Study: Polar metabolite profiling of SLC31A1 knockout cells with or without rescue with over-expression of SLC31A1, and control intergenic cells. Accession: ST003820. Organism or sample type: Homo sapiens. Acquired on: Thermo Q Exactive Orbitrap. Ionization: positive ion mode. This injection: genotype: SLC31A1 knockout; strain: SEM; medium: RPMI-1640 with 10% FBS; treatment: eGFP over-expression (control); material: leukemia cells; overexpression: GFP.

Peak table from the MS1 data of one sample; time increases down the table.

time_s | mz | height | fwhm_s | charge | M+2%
677 | 864.090 | 2.2e5 | 13 | - | -
677 | 217.130 | 2.2e5 | 46 | - | -
677 | 100.039 | 2.1e5 | 13 | - | -
677 | 611.027 | 1.9e5 | 6 | - | -
678 | 175.144 | 1.3e6 | 16 | - | -
678 | 137.065 | 1.1e6 | 63 | - | -
678 | 152.057 | 2.3e5 | 14 | - | -
678 | 831.755 | 2.0e5 | 29 | - | -
678 | 482.998 | 1.8e5 | 24 | - | -
680 | 744.084 | 7.7e5 | 14 | 1 | -
680 | 172.060 | 2.5e5 | 18 | - | -
680 | 343.041 | 1.9e5 | 10 | - | -
681 | 303.048 | 1.0e6 | 18 | - | -
681 | 364.065 | 9.2e5 | 13 | 1 | -
681 | 226.180 | 4.4e5 | 446 | - | -
681 | 829.257 | 3.5e5 | 19 | - | -
683 | 184.108 | 1.5e6 | 55 | - | -
683 | 88.039 | 1.4e6 | 11 | - | -
683 | 116.034 | 9.7e5 | 11 | - | -
683 | 137.059 | 4.5e5 | 61 | - | -
683 | 131.045 | 4.0e5 | 13 | - | -
683 | 74.024 | 3.1e5 | 11 | - | -
683 | 222.108 | 2.9e5 | 14 | - | -
683 | 78.897 | 2.1e5 | 37 | - | -
683 | 308.064 | 2.0e5 | 14 | - | -
683 | 143.118 | 1.7e5 | 43 | - | -
683 | 136.056 | 1.7e5 | 56 | - | -
685 | 215.006 | 7.9e5 | 11 | - | -
685 | 161.128 | 4.9e5 | 51 | - | -
685 | 994.108 | 4.2e5 | 30 | - | -
685 | 287.087 | 4.0e5 | 13 | - | -
685 | 247.056 | 3.0e5 | 18 | - | -
685 | 375.076 | 2.7e5 | 10 | - | -
685 | 240.059 | 2.0e5 | 11 | - | -
685 | 706.017 | 1.9e5 | 10 | - | -
685 | 78.880 | 1.8e5 | 37 | - | -
686 | 343.054 | 1.9e6 | 13 | 1 | 7
686 | 621.319 | 1.8e6 | 43 | 2 | -
686 | 993.307 | 7.2e5 | 32 | - | -
686 | 221.014 | 3.9e5 | 13 | - | -
686 | 631.171 | 3.3e5 | 10 | - | -
686 | 158.045 | 3.0e5 | 14 | - | -
686 | 829.757 | 2.4e5 | 8 | - | -
686 | 78.881 | 2.1e5 | 37 | - | -
686 | 707.791 | 1.9e5 | 10 | - | -
686 | 78.865 | 1.7e5 | 34 | - | -
688 | 827.756 | 1.5e6 | 37 | - | -
688 | 828.926 | 7.5e5 | 42 | 1 | -
688 | 621.069 | 7.2e5 | 21 | 1 | -
688 | 427.095 | 6.7e5 | 14 | - | -
688 | 375.115 | 5.1e5 | 14 | - | -
688 | 156.027 | 5.1e5 | 13 | - | -
688 | 144.102 | 3.8e5 | 56 | - | -
688 | 993.106 | 2.5e5 | 29 | - | -
688 | 434.106 | 2.1e5 | 10 | - | -
688 | 78.896 | 1.7e5 | 43 | - | -
689 | 709.649 | 2.3e6 | 32 | 1 | -
689 | 710.508 | 1.9e6 | 32 | 1 | -
689 | 621.445 | 1.5e6 | 42 | - | -
689 | 431.103 | 1.4e6 | 11 | 1 | -
689 | 993.908 | 6.9e5 | 37 | - | -
689 | 829.590 | 2.6e5 | 22 | - | -
691 | 621.570 | 1.7e6 | 32 | - | -
691 | 484.277 | 1.5e6 | 18 | 1 | -
691 | 621.194 | 1.3e6 | 43 | 2 | -
691 | 993.708 | 8.9e5 | 39 | - | -
691 | 993.507 | 8.3e5 | 37 | 1 | -
691 | 236.124 | 2.7e5 | 24 | - | -
691 | 347.072 | 2.3e5 | 16 | - | -
691 | 316.114 | 1.9e5 | 18 | - | -
693 | 404.026 | 9.1e5 | 13 | 1 | -
693 | 140.143 | 3.1e5 | 54 | - | -
693 | 829.423 | 2.6e5 | 34 | - | -
693 | 831.586 | 1.8e5 | 21 | - | -
694 | 828.591 | 2.4e6 | 39 | - | -
694 | 127.061 | 2.9e5 | 106 | - | -
694 | 262.139 | 2.4e5 | 11 | - | -
696 | 229.046 | 8.1e5 | 11 | - | -
696 | 268.104 | 5.1e5 | 184 | - | -
696 | 994.309 | 2.4e5 | 40 | - | -
696 | 711.220 | 2.3e5 | 30 | - | -
696 | 251.027 | 1.9e5 | 13 | - | -
696 | 291.082 | 1.9e5 | 14 | - | -
696 | 313.064 | 1.8e5 | 11 | - | -
697 | 290.146 | 8.4e5 | 13 | 1 | -
697 | 238.056 | 6.2e5 | 13 | - | -
697 | 181.007 | 3.8e5 | 85 | - | -
697 | 621.946 | 2.9e5 | 32 | - | -
697 | 707.647 | 1.7e5 | 16 | - | -
699 | 260.040 | 5.9e5 | 11 | - | -
699 | 712.364 | 4.5e5 | 32 | - | -
699 | 832.088 | 2.0e5 | 19 | - | -
699 | 261.121 | 1.8e5 | 37 | - | -
701 | 137.046 | 1.8e5 | 64 | - | -
702 | 142.097 | 1.9e5 | 34 | - | -
704 | 146.165 | 2.1e6 | 26 | 1 | -
704 | 129.139 | 3.2e5 | 26 | - | -
704 | 191.139 | 3.2e5 | 23 | - | -
704 | 132.077 | 2.0e5 | 26 | - | -
705 | 89.107 | 4.4e5 | 37 | - | -
707 | 160.076 | 1.4e6 | 50 | 1 | 8
707 | 205.155 | 4.3e5 | 13 | - | -
707 | 830.924 | 3.6e5 | 37 | - | -
707 | 712.507 | 3.3e5 | 39 | - | -
707 | 177.102 | 2.9e5 | 47 | - | -
709 | 170.092 | 1.1e6 | 90 | - | -
709 | 343.085 | 2.6e5 | 13 | - | -
709 | 340.081 | 2.1e5 | 11 | - | -
710 | 344.109 | 7.2e5 | 14 | - | -
712 | 274.067 | 6.1e5 | 10 | - | -
712 | 216.050 | 4.5e5 | 11 | - | -
712 | 712.221 | 4.1e5 | 50 | - | -
712 | 247.056 | 4.0e5 | 11 | - | -
712 | 831.090 | 3.0e5 | 26 | - | -
712 | 234.061 | 2.9e5 | 14 | - | -
712 | 831.257 | 1.8e5 | 35 | - | -
712 | 333.043 | 1.7e5 | 13 | - | -
712 | 208.082 | 1.7e5 | 11 | - | -
714 | 238.038 | 1.1e6 | 11 | - | -
714 | 268.066 | 5.3e5 | 14 | - | -
714 | 270.059 | 3.9e5 | 11 | - | -
714 | 186.040 | 2.6e5 | 21 | - | -
714 | 252.071 | 2.0e5 | 11 | - | -
714 | 224.998 | 1.9e5 | 11 | - | -
714 | 347.072 | 1.7e5 | 13 | - | -
715 | 144.987 | 3.4e5 | 13 | - | -
717 | 248.077 | 2.5e6 | 11 | 1 | -
717 | 619.167 | 1.3e6 | 13 | 1 | -
717 | 278.087 | 1.0e6 | 13 | 1 | -
717 | 616.164 | 1.0e6 | 13 | 1 | 10
717 | 454.097 | 6.5e5 | 13 | - | -
717 | 238.056 | 5.4e5 | 14 | - | -
717 | 259.093 | 4.4e5 | 13 | - | -
717 | 230.066 | 4.3e5 | 13 | - | -
717 | 635.143 | 3.6e5 | 13 | 1 | -
717 | 293.134 | 3.6e5 | 11 | - | -
717 | 590.090 | 3.5e5 | 13 | - | -
717 | 244.191 | 2.6e5 | 415 | - | -
717 | 307.077 | 1.9e5 | 11 | - | -
717 | 300.069 | 1.9e5 | 11 | - | -
717 | 623.444 | 1.8e5 | 21 | - | -
718 | 239.139 | 1.6e6 | 456 | 1 | -
718 | 277.103 | 1.2e6 | 13 | 1 | -
718 | 217.046 | 1.1e6 | 13 | - | -
718 | 352.054 | 5.9e5 | 13 | - | -
718 | 307.084 | 4.4e5 | 11 | 2 | -
718 | 141.051 | 4.1e5 | 14 | - | -
718 | 220.093 | 4.0e5 | 13 | - | -
718 | 124.041 | 3.5e5 | 13 | - | -
718 | 289.067 | 2.9e5 | 18 | - | -
718 | 280.066 | 2.0e5 | 14 | - | -
720 | 164.067 | 1.8e6 | 16 | 1 | 15
720 | 195.025 | 1.5e6 | 10 | 1 | 13
720 | 308.091 | 4.9e5 | 16 | - | -
720 | 156.991 | 4.2e5 | 13 | - | -
720 | 228.975 | 3.9e5 | 11 | - | -
720 | 236.052 | 3.5e5 | 10 | - | -
720 | 505.070 | 3.2e5 | 19 | - | -
720 | 82.014 | 2.5e5 | 14 | - | -
720 | 428.276 | 2.0e5 | 157 | - | -
720 | 270.002 | 1.8e5 | 11 | - | -
722 | 322.077 | 5.2e5 | 13 | - | -
722 | 294.082 | 1.8e5 | 18 | - | -
722 | 158.986 | 1.7e5 | 13 | - | -
723 | 245.077 | 1.2e6 | 13 | 1 | -
723 | 712.650 | 2.3e5 | 8 | - | -
723 | 164.103 | 2.2e5 | 40 | - | -
723 | 254.175 | 2.1e5 | 146 | - | -
723 | 375.224 | 1.9e5 | 13 | - | -
725 | 249.072 | 9.2e5 | 13 | - | -
725 | 215.030 | 2.4e5 | 11 | - | -
725 | 766.625 | 2.0e5 | 16 | - | -
726 | 261.072 | 2.5e5 | 13 | - | -
726 | 466.014 | 2.2e5 | 19 | - | -
728 | 547.972 | 2.3e6 | 16 | 1 | 14
728 | 523.972 | 1.2e6 | 16 | 1 | 11
728 | 524.956 | 5.3e5 | 16 | - | -
731 | 528.926 | 2.6e5 | 16 | 1 | -
731 | 176.082 | 2.1e5 | 60 | - | -
733 | 198.112 | 2.2e5 | 450 | - | -
734 | 284.197 | 6.8e5 | 201 | - | -
734 | 310.009 | 3.9e5 | 11 | - | -
734 | 142.939 | 2.4e5 | 11 | - | -
734 | 292.982 | 2.2e5 | 15 | - | -
734 | 322.993 | 1.8e5 | 16 | - | -
736 | 256.030 | 2.4e5 | 13 | - | -
739 | 297.057 | 2.7e5 | 15 | - | -
739 | 341.003 | 2.4e5 | 18 | - | -
739 | 215.016 | 1.9e5 | 13 | - | -
741 | 369.250 | 1.7e6 | 24 | 1 | -
741 | 364.203 | 5.6e5 | 18 | 2 | -
741 | 185.128 | 3.2e5 | 23 | - | -
746 | 546.988 | 4.9e5 | 15 | 1 | -
747 | 505.961 | 2.2e6 | 15 | 1 | 14
747 | 200.103 | 5.6e5 | 73 | - | -
747 | 606.085 | 4.6e5 | 13 | - | -
747 | 527.942 | 3.7e5 | 13 | - | -
747 | 522.988 | 3.7e5 | 13 | - | -
747 | 357.249 | 1.9e5 | 23 | - | -
749 | 464.082 | 2.4e5 | 11 | - | -
